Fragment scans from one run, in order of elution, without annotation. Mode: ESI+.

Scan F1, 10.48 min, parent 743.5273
740.5107: 1.00, 740.1721: 0.72, 740.8466: 0.54, 117.0914: 0.52, 739.5287: 0.42, 741.5277: 0.30, 186.1214: 0.30, 563.3835: 0.29, 725.4846: 0.26, 680.4750: 0.25, 345.2242: 0.25, 731.4565: 0.25, 739.8393: 0.25, 740.7408: 0.25, 517.3227: 0.24, 115.0772: 0.23, 244.1690: 0.23, 438.8047: 0.23, 619.4043: 0.23, 738.5831: 0.22, 166.1327: 0.20, 741.2611: 0.19

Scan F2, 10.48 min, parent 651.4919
651.4928: 1.00, 649.1876: 0.17, 649.4462: 0.17, 648.6905: 0.11, 648.4367: 0.11, 648.9199: 0.06, 395.3199: 0.06, 648.9556: 0.05, 648.1253: 0.05, 648.8768: 0.05, 447.0788: 0.04, 553.8560: 0.04, 474.8009: 0.04, 248.8199: 0.04, 331.7281: 0.04, 402.2609: 0.04, 410.2656: 0.04, 540.3566: 0.04, 223.8132: 0.03, 649.0084: 0.03, 576.8832: 0.03, 195.8041: 0.03

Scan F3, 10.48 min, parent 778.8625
774.8603: 1.00, 778.8679: 0.63, 775.2005: 0.55, 774.5244: 0.32, 775.5402: 0.27, 776.5375: 0.19, 759.5178: 0.14, 776.2476: 0.11, 776.1993: 0.11, 776.0514: 0.10, 725.8200: 0.10, 775.8664: 0.10, 435.9369: 0.09, 726.1544: 0.09, 760.5251: 0.09, 720.4911: 0.08, 716.5076: 0.08, 759.8404: 0.07, 230.1146: 0.07, 590.9059: 0.07, 681.4809: 0.07, 438.2897: 0.06

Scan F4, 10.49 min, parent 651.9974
651.9910: 1.00, 648.9369: 0.45, 648.4327: 0.18, 648.6962: 0.18, 649.4390: 0.15, 650.4709: 0.09, 219.1552: 0.06, 650.4073: 0.06, 367.1524: 0.05, 629.0315: 0.05, 265.1350: 0.05, 344.2183: 0.05, 634.1581: 0.05, 649.1752: 0.05, 176.7842: 0.05, 582.8400: 0.05, 649.5098: 0.05, 607.6672: 0.05, 337.1789: 0.04, 363.2306: 0.04, 291.9559: 0.04, 311.8291: 0.04

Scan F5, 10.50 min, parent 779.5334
779.5313: 1.00, 759.5200: 0.43, 775.1989: 0.42, 775.8632: 0.41, 760.1842: 0.25, 777.5399: 0.24, 775.5341: 0.20, 777.0568: 0.19, 776.0464: 0.18, 745.1880: 0.17, 776.5036: 0.16, 759.8430: 0.15, 776.5521: 0.15, 776.2302: 0.14, 175.1326: 0.13, 726.8363: 0.13, 775.2728: 0.12, 777.8652: 0.12, 760.5200: 0.11, 776.2010: 0.11, 680.4563: 0.11, 363.9148: 0.10

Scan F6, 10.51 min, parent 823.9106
823.9002: 1.00, 821.5681: 0.23, 821.8862: 0.22, 822.2263: 0.15, 760.1860: 0.14, 779.5283: 0.14, 821.0836: 0.12, 759.8633: 0.11, 795.5300: 0.11, 447.2938: 0.11, 561.3841: 0.11, 336.9822: 0.10, 793.5454: 0.10, 820.5904: 0.10, 590.0591: 0.09, 819.8214: 0.09, 612.4079: 0.09, 399.2515: 0.09, 739.1727: 0.09, 817.3032: 0.08, 819.8964: 0.08, 820.5530: 0.08
